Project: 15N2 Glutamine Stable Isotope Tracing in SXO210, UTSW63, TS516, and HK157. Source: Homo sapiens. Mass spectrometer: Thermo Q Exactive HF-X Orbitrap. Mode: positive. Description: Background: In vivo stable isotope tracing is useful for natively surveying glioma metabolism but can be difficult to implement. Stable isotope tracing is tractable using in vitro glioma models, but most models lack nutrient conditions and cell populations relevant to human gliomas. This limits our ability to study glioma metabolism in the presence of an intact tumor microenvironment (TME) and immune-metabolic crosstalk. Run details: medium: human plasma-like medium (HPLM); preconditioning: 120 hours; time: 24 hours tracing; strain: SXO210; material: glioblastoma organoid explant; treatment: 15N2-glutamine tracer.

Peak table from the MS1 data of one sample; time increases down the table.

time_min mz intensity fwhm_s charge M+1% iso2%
5.12 155.081 1.5e5 13 - - -
5.12 136.038 1.5e5 8 - - -
5.12 157.170 1.3e5 12 - - -
5.12 383.217 9.6e4 18 - - -
5.12 77.804 8.7e4 13 - - -
5.14 134.117 1.4e6 14 - - -
5.14 200.054 1.1e6 10 - - -
5.14 85.028 3.6e5 11 - - -
5.14 160.025 3.2e5 11 - - -
5.14 152.047 2.9e5 18 - - -
5.14 172.116 2.2e5 16 - - -
5.14 300.471 1.4e5 11 - - -
5.14 328.160 1.3e5 16 - - -
5.14 213.159 1.2e5 20 - - -
5.14 430.088 1.1e5 21 - - -
5.14 528.410 1.0e5 22 - - -
5.16 137.050 1.1e6 13 - - -
5.16 137.036 7.3e5 7 - - -
5.16 186.123 6.4e5 53 - - -
5.16 225.202 4.9e5 10 - - -
5.16 137.057 4.7e5 14 - - -
5.16 137.032 4.7e5 11 - - -
5.16 155.154 2.4e5 3 - - -
5.16 111.055 2.1e5 36 - - -
5.16 346.331 2.0e5 11 - - -
5.16 279.093 1.9e5 10 - - -
5.16 234.939 1.9e5 8 - - -
5.16 162.076 1.9e5 11 - - -
5.16 175.998 1.8e5 16 - - -
5.16 419.315 1.7e5 14 - - -
5.16 116.107 1.6e5 11 - - -
5.16 282.133 1.5e5 10 - - -
5.16 370.294 1.1e5 23 - - -
5.18 209.102 5.1e5 9 - - -
5.18 130.156 4.8e5 15 - - -
5.18 125.107 1.8e5 43 - - -
5.18 174.997 1.6e5 11 - - -
5.18 87.044 1.5e5 10 - - -
5.18 209.041 1.5e5 28 - - -
5.18 113.090 1.1e5 5 - - -
5.18 247.057 1.1e5 10 - - -
5.20 241.154 5.4e5 12 - - -
5.20 231.083 3.9e5 8 - - -
5.20 226.128 2.4e5 8 - - -
5.20 199.658 1.3e5 6 - - -
5.20 208.169 1.2e5 5 - - -
5.20 123.079 1.1e5 25 - - -
5.20 82.053 9.2e4 10 - - -
5.22 137.017 4.7e5 6 - - -
5.22 113.071 1.4e5 6 - - -
5.22 192.138 1.2e5 8 - - -
5.22 458.346 1.1e5 27 - - -
5.22 89.071 1.1e5 23 - - -
5.22 143.081 9.2e4 10 - - -
5.24 136.022 2.2e5 28 - - -
5.24 194.084 7.5e4 3 - - -
5.24 338.883 7.4e4 27 - - -
5.24 786.600 5.6e4 8 - - -
5.26 229.154 1.7e5 9 - - -
5.26 188.092 6.3e4 23 - - -
5.26 74.071 4.8e4 7 - - -
5.28 244.190 2.3e5 22 - - -
5.28 72.081 8.1e4 23 - - -
5.28 440.357 7.9e4 9 - - -
5.28 194.997 7.7e4 5 - - -
5.28 136.087 6.8e4 17 - - -
5.28 159.113 6.8e4 27 - - -
5.28 265.139 6.6e4 8 - - -
5.28 212.038 5.3e4 22 - - -
5.28 134.071 4.9e4 13 - - -
5.28 150.147 4.3e4 19 - - -
5.30 502.373 1.2e5 15 - - -
5.30 155.081 1.0e5 23 - - -
5.30 154.061 8.5e4 6 - - -
5.30 170.096 6.6e4 22 - - -
5.30 430.379 6.3e4 6 - - -
5.30 272.150 4.8e4 8 - - -
5.30 130.123 4.5e4 22 - - -
5.30 114.055 4.2e4 8 - - -
5.30 85.076 3.6e4 17 - - -
5.31 94.065 5.6e4 21 - - -
5.31 227.625 5.1e4 9 - - -
5.31 188.164 4.4e4 15 - - -
5.33 300.277 2.4e5 32 - - -
5.33 382.315 5.5e4 16 - - -
5.33 244.932 5.0e4 21 - - -
5.35 250.180 1.3e5 10 - - -
5.35 212.101 1.2e5 21 - - -
5.35 182.190 8.0e4 16 - - -
5.35 246.133 6.9e4 10 - - -
5.35 150.116 4.7e4 6 - - -
5.35 442.857 3.7e4 17 - - -
5.35 296.102 3.6e4 7 - - -
5.37 178.122 6.7e5 28 - - -
5.37 96.064 1.2e5 20 - - -
5.37 185.165 6.7e4 24 - - -
5.37 454.242 3.8e4 9 - - -
5.39 113.047 6.3e4 6 - - -
5.39 141.066 5.0e4 6 - - -
5.39 224.212 3.7e4 5 - - -
5.41 144.102 1.1e5 14 - - -
5.41 222.148 1.0e5 10 - - -
5.41 88.051 6.7e4 17 - - -
5.41 174.112 6.4e4 10 - - -
5.41 304.899 6.0e4 19 - - -
5.41 128.070 5.8e4 10 - - -
5.41 212.033 5.8e4 19 - - -
5.41 260.906 5.4e4 17 - - -
5.41 176.875 5.2e4 19 - - -
5.41 196.095 4.9e4 17 - - -
5.41 145.986 4.6e4 20 - - -
5.41 222.083 4.0e4 19 - - -
5.43 114.091 7.7e5 64 - - -
5.43 139.098 6.4e4 14 - - -
5.43 103.095 4.5e4 14 - - -
5.43 465.142 4.5e4 14 - - -
5.43 121.065 4.3e4 14 - - -
5.43 252.144 3.4e4 19 - - -
5.43 434.037 3.3e4 15 - - -
5.45 104.016 1.0e5 24 - - -
5.45 146.081 1.0e5 14 - - -
5.45 164.109 8.6e4 12 - - -
5.45 572.436 5.8e4 15 - - -
5.45 109.101 5.2e4 26 - - -
5.45 214.180 5.2e4 17 - - -
5.45 126.074 4.7e4 21 - - -
5.45 452.320 3.8e4 10 - - -
5.45 128.107 3.6e4 12 - - -
5.45 370.121 3.3e4 8 - - -
5.47 144.982 9.0e5 23 - - -
5.47 120.105 1.2e5 8 - - -
5.47 157.170 7.6e4 16 - - -
5.47 156.102 7.5e4 12 - - -
5.47 377.228 7.3e4 26 - - -
5.47 180.138 4.3e4 14 - - -
5.47 558.421 4.2e4 9 - - -
5.47 239.139 4.1e4 20 - - -
5.47 168.069 3.8e4 14 - - -
5.49 102.091 1.4e6 12 - - -
5.49 120.127 8.6e4 9 - - -
5.49 236.164 6.0e4 12 - - -
5.49 194.154 5.3e4 8 - - -
5.49 167.081 4.9e4 10 - - -
5.49 758.567 4.2e4 13 - - -
5.49 415.211 3.3e4 16 - - -
5.51 104.107 4.3e5 7 - - -
5.51 150.078 4.4e4 21 - - -
5.51 120.966 3.7e4 9 - - -
5.51 150.147 3.4e4 12 - - -
5.53 199.157 4.9e5 23 - - -
5.53 274.165 1.2e5 8 - - -
5.53 212.089 9.6e4 17 - - -
5.53 109.076 8.5e4 23 - - -
5.53 179.126 7.0e4 13 - - -
5.53 150.078 5.1e4 7 - - -
5.53 150.109 4.9e4 8 - - -
5.55 134.081 8.0e5 7 1 5 -
5.55 144.927 6.3e5 26 - - -
5.55 112.050 5.2e5 9 - - -
5.55 129.066 3.6e5 7 - - -
5.55 213.123 2.3e5 43 - - -
5.55 76.076 1.5e5 8 - - -
5.55 118.084 1.4e5 5 - - -
5.55 166.107 8.2e4 23 - - -
5.55 304.211 6.4e4 8 - - -
5.55 338.160 5.8e4 12 - - -
5.55 212.104 5.7e4 17 - - -
5.55 212.039 5.2e4 17 - - -
5.55 302.196 4.8e4 9 - - -
5.57 404.176 5.7e4 21 - - -
5.57 70.065 4.0e4 20 - - -
5.57 144.065 3.4e4 8 - - -
5.59 266.173 4.7e4 13 - - -
5.59 352.305 4.2e4 19 - - -
5.61 262.201 2.0e5 13 - - -
5.61 80.948 8.0e4 6 - - -
5.63 103.054 1.2e6 7 - - -
5.63 262.164 6.9e5 10 1 16 -
5.63 106.086 5.1e5 8 - - -
5.63 87.044 5.1e5 9 - - -
5.63 118.065 4.5e5 23 - - -
5.63 91.054 3.6e5 21 - - -
5.63 167.083 2.0e5 6 - - -
5.63 121.078 1.7e5 8 - - -
5.63 107.049 1.7e5 7 - - -
5.63 144.081 1.5e5 5 - - -
5.63 131.049 1.4e5 5 - - -
5.63 615.261 1.3e5 5 - - -
5.63 88.022 1.1e5 7 - - -
5.63 134.027 1.1e5 6 - - -
5.63 169.133 8.5e4 13 - - -
5.63 149.059 6.4e4 7 - - -
5.63 136.112 6.0e4 15 - - -
5.63 125.090 5.6e4 26 - - -
5.63 86.071 5.1e4 10 - - -
5.64 102.128 3.0e5 9 - - -
5.64 78.956 2.9e5 36 - - -
5.66 210.050 4.1e5 6 - - -
5.66 123.055 2.5e5 5 - - -
5.68 118.063 1.3e6 7 - - -
5.68 204.145 8.8e5 9 - - -
5.68 118.109 5.5e5 7 - - -
5.70 118.077 8.3e5 6 - - -
5.70 464.142 4.4e5 7 - - -
5.72 176.139 1.1e6 14 - - -
5.72 205.132 5.5e5 6 - - -
5.72 213.098 5.2e5 43 - - -
5.74 225.202 1.4e6 11 - - -
5.74 257.147 9.8e5 6 - - -
5.74 119.083 6.1e5 8 - - -
5.74 300.469 3.8e5 13 - - -
5.74 309.042 3.2e5 9 - - -
5.74 136.097 2.2e5 9 - - -
5.74 126.103 2.1e5 27 - - -
5.74 313.143 2.0e5 24 - - -
5.76 145.049 1.2e6 9 - - -
5.76 204.143 8.6e5 9 - - -
5.76 204.104 8.3e5 8 - - -
5.76 177.134 7.5e5 10 - - -
5.76 313.051 7.4e5 6 - - -
5.76 204.150 5.8e5 9 - - -
5.76 456.124 4.1e5 9 - - -
5.76 84.081 3.2e5 11 - - -
5.76 81.045 3.1e5 8 - - -
5.76 77.849 2.3e5 6 - - -
5.76 159.028 2.1e5 7 - - -
5.78 329.025 7.5e5 5 - - -
5.78 446.119 5.3e5 10 - - -
5.78 559.150 4.8e5 5 - - -
5.78 226.104 4.5e5 9 - - -
5.78 77.804 2.5e5 11 - - -
5.78 80.326 1.9e5 9 - - -
5.80 332.096 5.9e5 9 - - -
5.80 447.115 3.3e5 18 - - -
5.82 225.204 1.2e6 7 - - -
5.82 166.122 4.7e5 8 - - -
5.82 199.180 4.3e5 17 - - -
5.82 87.100 4.3e5 7 - - -
5.84 235.201 6.4e5 8 - - -
5.86 204.135 4.9e5 5 - - -
5.86 204.112 4.1e5 8 - - -
5.86 116.107 3.5e5 8 - - -
5.86 117.785 2.0e5 6 - - -
5.87 162.129 1.4e6 8 - - -
5.87 90.091 1.0e6 17 - - -
5.87 119.120 6.9e5 7 - - -
5.87 161.133 4.3e5 6 - - -
5.87 130.122 3.4e5 5 - - -
5.89 166.107 3.6e5 6 - - -
5.89 230.139 3.1e5 46 - - -
5.89 242.099 3.0e5 7 - - -
5.89 72.081 2.2e5 16 - - -
5.89 84.064 2.0e5 7 - - -
5.91 185.164 5.2e5 9 - - -
5.91 309.869 1.4e5 9 - - -
5.91 155.081 8.1e4 12 - - -
5.93 161.164 3.2e5 14 - - -
5.93 116.071 2.7e5 9 - - -
5.93 148.097 2.4e5 7 - - -
5.93 139.914 2.2e5 12 - - -
5.93 311.133 1.5e5 5 - - -
5.93 136.021 1.4e5 42 - - -
5.93 86.060 1.4e5 36 - - -
5.93 168.149 1.3e5 5 - - -
5.93 108.081 9.9e4 8 - - -
5.93 233.213 7.5e4 12 - - -
5.93 172.116 5.4e4 10 - - -
5.95 111.091 6.4e5 10 - - -
5.95 123.941 2.9e5 13 - - -
5.95 143.118 9.8e4 5 - - -
5.95 420.005 7.0e4 8 - - -
5.95 117.102 6.9e4 21 - - -
5.97 335.105 6.3e5 10 - - -
5.97 107.967 5.2e5 12 - - -
5.97 152.107 1.5e5 12 - - -
5.97 207.124 1.1e5 28 - - -
5.97 378.872 1.0e5 6 - - -
5.97 277.921 8.8e4 7 - - -
5.97 394.847 8.6e4 8 - - -
5.97 403.179 6.3e4 24 - - -
5.97 174.123 4.4e4 9 - - -
5.99 293.895 1.4e5 8 - - -
5.99 187.057 1.1e5 7 - - -
5.99 192.944 8.5e4 8 - - -
5.99 248.911 7.6e4 6 - - -
5.99 96.064 7.5e4 8 - - -
5.99 184.003 7.3e4 9 - - -
5.99 226.180 7.0e4 13 - - -
5.99 176.066 4.7e4 8 - - -
5.99 87.093 4.3e4 9 - - -
6.01 138.055 1.2e5 8 - - -
6.01 162.112 1.0e5 10 - - -
6.01 227.123 7.0e4 7 - - -
6.01 199.157 5.4e4 14 - - -
6.01 75.094 4.4e4 7 - - -
6.03 133.133 2.0e5 12 - - -
6.03 87.092 1.6e5 10 - - -
6.03 133.099 1.0e5 8 - - -
6.03 313.113 4.0e4 10 - - -
6.05 160.901 3.0e5 7 - - -
6.05 252.170 1.2e5 32 - - -
6.05 388.226 1.0e5 42 - - -
6.05 346.331 9.5e4 14 - - -
6.05 163.933 6.3e4 7 - - -
6.05 370.294 5.2e4 12 - - -
6.05 252.049 4.7e4 7 - - -
6.07 125.107 2.1e5 13 - - -
6.07 186.123 2.0e5 63 - - -
6.07 248.222 1.3e5 8 - - -
6.07 160.097 1.3e5 15 - - -
6.07 382.043 9.2e4 10 - - -
6.07 123.079 7.4e4 9 - - -
6.07 248.161 5.9e4 8 - - -
6.07 122.547 5.1e4 10 - - -
6.07 440.357 4.6e4 17 - - -
6.07 269.897 4.2e4 7 - - -
6.07 146.081 3.8e4 27 - - -
6.09 190.107 7.6e4 13 - - -
6.09 80.948 5.9e4 34 - - -
6.09 222.083 4.6e4 8 - - -
6.09 207.995 4.0e4 13 - - -
6.11 112.050 6.5e5 5 - - -
6.11 159.157 9.1e4 17 - - -
6.12 245.089 1.3e5 12 - - -
6.12 372.104 5.3e4 8 - - -
6.12 224.063 3.6e4 12 - - -
6.14 113.047 4.3e5 9 - - -
6.14 171.113 3.4e5 7 - - -
6.14 266.074 1.2e5 12 - - -
6.14 267.071 7.0e4 10 - - -
6.16 104.107 1.2e6 13 - - -
6.16 158.154 1.2e6 16 - - -
6.16 112.051 9.1e5 6 - - -
6.16 101.107 2.0e5 13 - - -
6.16 114.045 4.7e4 7 - - -
6.18 244.092 2.7e5 10 - - -
6.18 282.048 6.0e4 9 - - -
6.18 248.169 5.9e4 23 - - -
6.18 465.146 5.7e4 15 - - -
6.18 125.090 4.8e4 31 - - -
6.20 283.045 4.1e4 8 - - -
6.20 590.425 3.7e4 30 - - -
6.20 186.995 3.5e4 7 - - -
6.22 104.992 5.0e5 19 - - -
6.22 206.140 7.1e4 19 - - -
6.22 156.113 5.2e4 17 - - -
6.24 118.065 1.2e5 10 - - -
6.24 212.101 9.6e4 24 - - -
6.24 127.050 3.5e4 8 - - -
6.26 144.081 6.9e4 9 - - -
6.26 150.109 5.4e4 9 - - -
6.28 212.099 1.2e5 19 - - -
6.28 249.061 1.1e5 10 - - -
6.28 146.060 9.2e4 10 - - -
6.28 265.034 6.5e4 12 - - -
6.28 159.091 6.2e4 8 - - -
6.28 212.103 5.2e4 10 - - -
6.28 128.071 4.6e4 27 - - -
6.28 416.212 3.3e4 7 - - -
6.28 181.036 3.3e4 7 - - -
6.30 133.032 4.5e5 9 - - -
6.30 104.053 1.3e5 7 - - -
6.30 135.003 1.2e5 10 - - -
6.30 271.143 1.1e5 14 - - -
6.30 236.149 6.1e4 7 - - -
6.30 198.160 5.9e4 19 - - -
6.30 168.065 4.9e4 9 - - -
6.30 210.133 4.3e4 24 - - -
6.30 163.969 4.3e4 10 - - -
6.30 220.116 4.3e4 14 - - -
6.30 208.133 4.2e4 23 - - -
6.30 142.097 4.1e4 26 - - -
6.30 194.154 3.7e4 27 - - -
6.32 112.087 7.9e5 65 1 5 -
6.32 171.113 6.1e5 16 - - -
6.32 151.055 8.0e4 9 - - -
6.32 212.088 6.1e4 9 - - -
6.32 252.015 4.7e4 8 - - -
6.32 150.977 4.3e4 6 - - -
6.32 292.175 4.2e4 7 - - -
6.32 292.991 3.5e4 9 - - -
6.32 761.588 3.3e4 19 - - -
6.32 231.134 3.3e4 21 - - -
6.34 118.111 5.4e4 16 - - -
6.34 96.922 5.0e4 23 - - -
6.34 193.134 4.0e4 28 - - -
6.34 222.083 4.0e4 23 - - -
6.34 112.896 3.6e4 24 - - -
6.34 167.081 3.4e4 14 - - -
6.36 126.066 4.8e4 13 - - -
6.36 140.068 3.8e4 24 - - -
6.38 144.982 9.7e5 45 - - -
6.38 118.089 7.6e4 14 - - -
6.38 372.104 4.2e4 6 - - -
6.38 136.087 3.8e4 26 - - -
6.38 126.055 3.6e4 20 - - -
6.38 237.978 3.3e4 15 - - -
6.40 160.901 7.6e5 27 - - -
6.40 82.065 4.2e4 24 - - -
6.41 130.105 1.3e5 8 - - -
